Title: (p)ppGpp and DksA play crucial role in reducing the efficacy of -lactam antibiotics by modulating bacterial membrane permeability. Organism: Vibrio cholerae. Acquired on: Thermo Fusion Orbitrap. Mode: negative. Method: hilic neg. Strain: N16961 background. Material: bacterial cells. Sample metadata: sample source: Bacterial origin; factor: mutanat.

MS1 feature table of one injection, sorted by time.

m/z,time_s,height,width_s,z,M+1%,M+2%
125.900,709,4.9e3,62,-,-,-
108.020,710,5.5e3,39,-,-,-
257.240,710,5.0e3,23,-,-,-
83.025,712,3.6e4,43,-,-,-
540.746,712,6.6e3,193,-,-,-
506.805,714,7.0e3,83,-,-,-
522.779,714,5.2e3,177,-,-,-
134.943,716,4.5e4,250,-,-,-
157.087,716,3.6e4,255,-,-,-
432.815,717,8.4e3,110,-,-,-
173.118,717,6.4e3,246,-,-,-
482.844,719,7.8e3,190,-,-,-
664.765,719,4.8e3,14,-,-,-
122.036,721,7.9e3,98,-,-,-
450.896,721,4.9e3,99,-,-,-
384.784,721,4.8e3,81,-,-,-
294.903,723,4.8e4,720,-,-,-
564.790,723,9.9e3,145,-,-,-
588.751,723,5.4e3,80,-,-,-
121.029,724,6.1e4,160,-,-,-
490.915,726,9.3e3,21,-,-,-
648.791,726,5.0e3,27,-,-,-
550.814,728,8.4e3,78,-,-,-
370.891,728,7.6e3,60,-,-,-
566.788,728,7.0e3,129,-,-,-
136.923,730,5.7e3,27,-,-,-
139.051,730,5.0e3,99,-,-,-
130.041,732,4.9e3,51,-,-,-
127.051,733,4.9e3,80,-,-,-
115.040,735,4.0e4,91,-,-,-
134.944,735,3.9e4,14,-,-,-
148.051,735,6.8e3,53,-,-,-
280.888,737,8.1e3,224,-,-,-
136.941,737,5.4e3,130,-,-,-
169.087,739,8.5e3,35,-,-,-
127.001,742,3.7e4,11,-,-,-
330.898,742,5.4e3,16,-,-,-
146.046,742,4.9e3,25,-,-,-
410.826,744,5.0e3,7,-,-,-
180.840,746,8.0e3,65,-,-,-
134.047,748,3.7e4,67,-,-,-
448.847,748,7.5e3,131,-,-,-
114.056,748,7.0e3,82,-,-,-
484.842,748,6.3e3,106,-,-,-
194.956,748,5.2e3,101,-,-,-
127.001,749,3.9e4,18,-,-,-
115.040,749,3.5e4,7,-,-,-
526.769,751,7.1e3,103,-,-,-
604.783,751,5.2e3,59,-,-,-
240.798,753,4.9e3,87,-,-,-
121.029,755,6.1e4,23,-,-,-
129.056,755,3.9e4,243,-,-,-
566.770,755,5.3e3,80,-,-,-
112.897,756,5.2e3,259,-,-,-
115.040,758,3.7e4,11,-,-,-
143.071,760,3.6e4,160,-,-,-
662.768,760,5.5e3,18,-,-,-
606.776,760,5.1e3,21,-,-,-
171.103,763,3.8e4,135,-,-,-
83.025,765,4.3e4,136,-,-,-
158.127,765,5.6e3,35,-,-,-
93.009,767,8.5e3,81,-,-,-
336.888,767,5.3e3,266,-,-,-
330.898,769,6.3e3,19,-,-,-
89.024,771,6.2e4,113,-,-,-
128.035,772,1.7e4,765,-,-,-
622.750,772,7.5e3,18,-,-,-
490.857,774,1.2e4,612,-,-,-
173.082,774,4.9e3,124,-,-,-
326.111,779,6.1e3,101,-,-,-
136.051,783,9.1e3,130,-,-,-
123.009,783,6.0e3,127,-,-,-
108.020,783,5.4e3,94,-,-,-
318.864,783,5.4e3,99,-,-,-
116.972,786,5.8e4,9,-,-,-
280.927,786,6.4e3,112,-,-,-
135.031,786,6.3e3,108,-,-,-
127.001,788,4.0e4,28,-,-,-
115.040,788,4.0e4,37,-,-,-
152.046,788,5.9e3,262,-,-,-
136.923,790,5.0e3,232,-,-,-
133.950,792,5.2e3,109,-,-,-
155.046,794,4.8e3,168,-,-,-
648.791,795,5.8e3,66,-,-,-
112.040,795,5.4e3,140,-,-,-
150.948,797,5.2e3,133,-,-,-
75.009,799,3.4e4,314,-,-,-
99.045,801,5.5e3,62,-,-,-
566.770,801,5.2e3,11,-,-,-
116.972,803,5.7e4,13,-,-,-
134.047,803,3.4e4,32,-,-,-
85.029,803,5.4e3,76,-,-,-
228.008,803,4.9e3,131,-,-,-
157.994,804,5.3e4,69,-,-,-
115.040,804,3.9e4,14,-,-,-
127.001,804,3.8e4,34,-,-,-
662.767,804,5.1e3,59,-,-,-
145.050,806,6.9e3,246,-,-,-
123.020,806,6.2e3,250,-,-,-
435.270,806,4.8e3,135,-,-,-
98.967,808,4.9e4,41,-,-,-
107.025,808,7.5e3,342,-,-,-
116.972,810,5.6e4,21,-,-,-
143.071,810,4.4e4,76,-,-,-
119.025,810,6.7e3,354,-,-,-
670.838,817,6.0e3,67,-,-,-
526.834,817,5.1e3,33,-,-,-
98.025,819,2.7e4,248,-,-,-
151.051,820,5.6e3,161,-,-,-
566.769,820,5.6e3,26,-,-,-
121.041,820,4.9e3,72,-,-,-
164.021,822,5.5e3,88,-,-,-
514.818,822,4.9e3,78,-,-,-
180.840,826,7.5e3,65,-,-,-
262.955,826,5.6e3,136,-,-,-
157.087,827,3.9e4,110,-,-,-
110.899,829,4.0e4,33,-,-,-
115.040,829,3.7e4,21,-,-,-
134.944,829,6.4e3,101,-,-,-
506.748,829,5.5e3,19,-,-,-
127.001,831,3.5e4,9,-,-,-
131.035,831,6.7e3,478,-,-,-
468.792,833,6.0e3,145,-,-,-
139.051,833,5.4e3,101,-,-,-
101.024,834,5.3e4,108,-,-,-
96.960,834,5.3e3,92,-,-,-
416.841,834,5.3e3,109,-,-,-
135.031,834,5.2e3,46,-,-,-
556.887,834,5.2e3,51,-,-,-
174.992,836,3.9e4,222,-,-,-
458.910,836,5.1e3,26,-,-,-
129.056,838,3.7e4,16,-,-,-
127.001,838,3.6e4,16,-,-,-
530.793,840,5.1e3,46,-,-,-
322.744,840,4.8e3,28,-,-,-
116.972,841,5.4e4,11,-,-,-
98.967,841,5.0e4,33,-,-,-
588.835,841,8.2e3,174,-,-,-
163.040,841,6.5e3,68,-,-,-
312.927,841,4.8e3,93,-,-,-
304.856,843,5.3e3,236,-,-,-
400.758,843,4.9e3,33,-,-,-
264.843,845,8.7e3,111,-,-,-
492.837,845,6.2e3,362,-,-,-
134.047,847,3.4e4,25,-,-,-
130.957,847,5.4e3,147,-,-,-
102.957,847,4.8e3,35,-,-,-
101.024,848,5.3e4,14,1,6,-
115.040,850,4.0e4,18,-,-,-
280.927,850,5.4e3,196,-,-,-
171.103,852,3.5e4,85,-,-,-
116.972,854,5.3e4,12,-,-,-
129.056,854,3.6e4,7,-,-,-
588.751,854,5.4e3,60,-,-,-
492.856,854,5.0e3,49,-,-,-
428.857,854,4.9e3,132,-,-,-
101.024,856,4.9e4,14,1,6,-
272.970,856,5.9e3,393,-,-,-
115.040,859,4.7e4,30,-,-,-
320.747,859,5.1e3,289,-,-,-
174.992,861,4.0e4,203,-,-,-
127.001,861,4.0e4,40,-,-,-
312.933,861,6.7e3,16,-,-,-
232.837,862,4.9e3,100,-,-,-
116.972,864,5.4e4,11,-,-,-
98.967,864,4.6e4,16,-,-,-
408.912,864,1.5e4,437,-,-,-
306.854,864,5.1e3,40,-,-,-
75.009,866,4.0e4,55,-,-,-
83.025,866,3.5e4,12,-,-,-
130.051,866,7.0e3,114,-,-,-
444.823,868,7.0e3,46,-,-,-
420.721,868,5.7e3,165,-,-,-
129.056,870,3.8e4,14,1,10,-
176.981,870,7.5e3,177,-,-,-
662.767,870,5.3e3,159,-,-,-
157.052,870,4.9e3,23,-,-,-
98.967,871,4.4e4,12,-,-,-
143.071,871,4.0e4,21,-,-,-
134.047,871,3.5e4,72,-,-,-
102.957,871,5.2e3,28,-,-,-
112.999,875,6.5e3,55,-,-,-
82.030,875,5.1e3,200,-,-,-
129.056,876,4.1e4,25,-,-,-
458.800,876,7.5e3,39,-,-,-
506.806,876,5.1e3,198,-,-,-
83.025,878,3.8e4,12,-,-,-
111.009,878,5.9e3,157,-,-,-
296.919,878,4.9e3,32,-,-,-
101.024,880,5.6e4,30,-,-,-
392.880,880,2.6e4,680,-,-,-
141.092,880,5.2e3,202,-,-,-
506.748,880,5.1e3,53,-,-,-
121.039,884,6.7e3,123,-,-,-
566.769,884,5.1e3,70,-,-,-
83.025,885,3.5e4,53,-,-,-
116.972,887,5.3e4,14,-,-,-
171.103,887,4.0e4,144,-,-,-
75.009,887,3.9e4,35,-,-,-
98.025,887,3.1e4,46,-,-,-
129.030,887,5.5e3,219,-,-,-
183.103,889,6.7e3,218,-,-,-
143.991,889,5.3e3,42,-,-,-
490.774,889,5.2e3,67,-,-,-
624.746,891,5.4e3,37,-,-,-
143.071,892,4.1e4,81,-,-,-
272.913,892,5.1e3,349,-,-,-
238.801,894,4.9e3,193,-,-,-
89.024,898,6.1e4,34,-,-,-
157.087,898,3.8e4,74,-,-,-
141.056,898,5.3e3,145,-,-,-
172.106,898,5.3e3,42,-,-,-
310.935,901,2.5e4,581,-,-,-
115.040,907,3.9e4,9,-,-,-
134.944,907,6.0e3,56,-,-,-
98.967,908,4.5e4,7,-,-,-
89.024,910,5.8e4,40,-,-,-
116.972,910,5.6e4,34,-,-,-
304.856,910,5.7e3,69,-,-,-
215.033,910,5.0e3,113,-,-,-
236.971,914,5.9e3,44,-,-,-
203.023,915,1.2e4,407,-,-,-
386.865,917,1.1e4,263,-,-,-
120.928,917,5.4e3,203,-,-,-
135.031,917,5.2e3,16,-,-,-
157.051,917,4.9e3,47,-,-,-
101.024,919,5.5e4,37,1,6,-
115.040,919,4.0e4,32,-,-,-
180.840,919,8.0e3,74,-,-,-
272.838,919,5.3e3,114,-,-,-
127.001,921,3.8e4,35,-,-,-
129.019,921,6.0e3,56,-,-,-
134.036,921,5.7e3,107,-,-,-
220.996,921,5.6e3,63,-,-,-
98.967,922,4.9e4,21,-,-,-
153.030,924,6.0e3,386,-,-,-
134.047,926,3.1e4,12,-,-,-
116.972,928,6.1e4,14,-,-,-
338.893,928,7.4e3,12,-,-,-
164.021,930,5.5e3,30,-,-,-
129.056,931,3.8e4,12,-,-,-
103.040,931,9.2e3,140,-,-,-
99.020,931,5.8e3,354,-,-,-
396.980,933,6.4e3,16,-,-,-
127.001,935,3.4e4,16,-,-,-
306.835,938,4.8e3,109,-,-,-
129.056,940,4.0e4,17,-,-,-
98.967,942,4.8e4,14,-,-,-
134.047,942,3.5e4,23,-,-,-
135.031,942,4.9e3,30,-,-,-
136.991,944,7.1e3,114,-,-,-
116.972,947,4.9e4,19,-,-,-
87.009,947,1.9e4,433,-,-,-
99.009,947,8.4e3,243,-,-,-
648.790,947,5.4e3,12,-,-,-
83.025,950,3.3e4,106,-,-,-
127.001,952,3.2e4,12,-,-,-
202.029,952,6.6e3,198,-,-,-
102.019,954,1.1e4,278,-,-,-
155.071,956,6.1e3,77,-,-,-
101.024,957,5.5e4,30,-,-,-
75.009,959,4.5e4,58,-,-,-
151.061,959,9.0e3,172,-,-,-
124.040,961,1.3e4,335,-,-,-
127.001,963,3.6e4,33,-,-,-
143.071,966,3.7e4,7,-,-,-
127.076,966,5.3e3,70,-,-,-
139.051,966,5.0e3,128,-,-,-
98.967,968,4.9e4,35,-,-,-
115.040,968,4.3e4,30,-,-,-
85.004,968,8.5e3,142,-,-,-
180.840,968,6.4e3,57,-,-,-
140.035,968,5.3e3,297,-,-,-
116.972,970,5.2e4,21,-,-,-
134.944,970,6.0e3,40,-,-,-
648.791,970,4.8e3,19,-,-,-
338.775,971,5.3e3,80,-,-,-
322.744,971,4.9e3,140,-,-,-
129.056,973,4.2e4,31,-,-,-
87.020,973,6.6e3,274,-,-,-
506.748,973,5.1e3,75,-,-,-
115.040,975,4.3e4,14,-,-,-
145.087,975,1.2e4,531,-,-,-
127.015,977,8.0e3,210,-,-,-
312.927,978,5.5e3,72,-,-,-
110.899,982,3.7e4,73,-,-,-
134.047,982,3.4e4,35,1,9,-
191.020,982,5.3e3,93,-,-,-
312.849,982,5.1e3,31,-,-,-
116.972,984,5.4e4,16,-,-,-
262.846,984,1.3e4,446,-,-,-
202.026,984,1.2e4,343,-,-,-
314.980,984,1.1e4,264,-,-,-
185.082,985,7.6e3,282,-,-,-
150.948,985,5.3e3,87,-,-,-
143.071,989,3.8e4,56,-,-,-
187.010,989,7.5e3,267,-,-,-
192.959,991,1.5e4,435,-,-,-
299.003,991,9.1e3,170,-,-,-
129.056,992,3.7e4,14,-,-,-
290.936,996,5.3e3,222,-,-,-
230.924,997,7.7e3,282,-,-,-
622.750,997,5.0e3,35,-,-,-
101.024,999,5.8e4,54,-,-,-
199.134,999,1.1e4,372,-,-,-
113.061,999,5.6e3,21,-,-,-
98.967,1001,4.5e4,21,-,-,-
94.030,1001,5.3e3,137,-,-,-
120.928,1001,5.2e3,70,-,-,-
446.763,1001,4.8e3,79,-,-,-
221.150,1003,5.2e3,73,-,-,-
670.838,1003,5.0e3,45,-,-,-
494.958,1004,5.0e3,61,-,-,-
468.868,1004,5.0e3,28,-,-,-
157.087,1008,3.1e4,9,-,-,-
116.972,1010,5.2e4,30,-,-,-
98.967,1010,4.5e4,21,-,-,-
134.047,1010,3.3e4,26,-,-,-
134.894,1011,2.4e4,16,-,-,-
330.898,1011,4.9e3,264,-,-,-
346.928,1013,4.8e3,86,-,-,-
388.913,1017,6.0e3,68,-,-,-
127.001,1020,3.3e4,28,-,-,-
157.087,1022,3.4e4,31,-,-,-
173.118,1022,5.2e3,49,-,-,-
75.009,1024,6.4e4,93,-,-,-
136.923,1026,5.0e3,124,-,-,-
202.987,1027,1.2e4,478,-,-,-
296.901,1031,1.5e4,674,-,-,-
336.778,1031,4.9e3,207,-,-,-
134.047,1032,3.4e4,17,-,-,-
88.004,1034,7.4e3,131,-,-,-
360.932,1036,5.1e3,176,-,-,-
101.024,1038,5.4e4,28,-,-,-
524.772,1038,6.1e3,138,-,-,-
295.203,1038,5.5e3,24,-,-,-
164.035,1038,4.9e3,94,-,-,-
169.087,1041,6.6e3,177,-,-,-
380.890,1041,5.6e3,11,-,-,-
129.056,1043,3.8e4,14,-,-,-
143.071,1043,3.6e4,21,-,-,-
158.090,1043,5.0e3,160,-,-,-
98.967,1045,5.0e4,24,-,-,-
171.103,1045,3.9e4,54,-,-,-
270.216,1045,5.0e3,262,-,-,-
221.150,1045,4.9e3,103,-,-,-
91.003,1046,1.2e4,520,-,-,-
670.838,1046,5.2e3,40,-,-,-
412.957,1048,8.1e3,105,-,-,-
213.150,1048,7.3e3,69,-,-,-
111.045,1048,5.1e3,112,-,-,-
336.888,1048,5.1e3,26,-,-,-
83.025,1050,2.8e4,30,-,-,-
116.972,1052,4.9e4,25,-,-,-
134.047,1052,3.2e4,18,-,-,-
98.967,1053,5.0e4,21,-,-,-
174.992,1053,3.7e4,16,-,-,-
468.868,1053,6.5e3,81,-,-,-
131.071,1055,1.5e4,419,-,-,-
362.938,1057,8.8e3,352,-,-,-
157.087,1059,3.6e4,37,-,-,-
115.040,1060,4.4e4,70,-,-,-
108.902,1062,5.8e4,292,-,-,-
127.001,1062,3.4e4,40,-,-,-
103.003,1064,5.8e3,33,-,-,-
116.972,1066,4.7e4,11,-,-,-
234.976,1066,1.3e4,694,-,-,-
218.006,1066,1.0e4,308,-,-,-
280.927,1066,5.6e3,35,-,-,-
185.155,1067,5.6e3,14,-,-,-
444.823,1067,5.5e3,51,-,-,-
490.774,1067,5.2e3,25,-,-,-
101.024,1071,5.3e4,46,-,-,-
360.823,1071,1.2e4,308,-,-,-
116.972,1073,5.4e4,21,-,-,-
115.040,1073,3.9e4,18,-,-,-
129.056,1073,3.8e4,39,-,-,-
98.967,1075,4.2e4,7,-,-,-
98.967,1080,4.8e4,23,-,-,-
174.992,1082,4.3e4,104,-,-,-
134.047,1082,3.6e4,30,-,-,-
132.030,1082,5.4e3,74,-,-,-
352.997,1083,5.5e3,28,-,-,-
185.118,1085,1.6e4,735,-,-,-
286.890,1090,2.2e4,630,-,-,-
116.972,1092,4.9e4,11,-,-,-
220.147,1092,3.1e4,202,-,-,-
171.066,1092,7.3e3,39,-,-,-
132.982,1094,1.2e4,473,-,-,-
151.051,1094,5.8e3,145,-,-,-
176.936,1094,5.2e3,157,-,-,-
111.009,1094,5.0e3,274,-,-,-
75.009,1098,5.5e4,66,-,-,-
254.968,1098,1.9e4,752,-,-,-
362.820,1098,9.5e3,118,-,-,-
98.025,1099,3.7e4,287,-,-,-
352.945,1101,9.4e3,223,-,-,-
134.894,1103,2.9e4,99,-,-,-
662.767,1103,6.7e3,66,-,-,-
180.088,1103,6.2e3,119,-,-,-
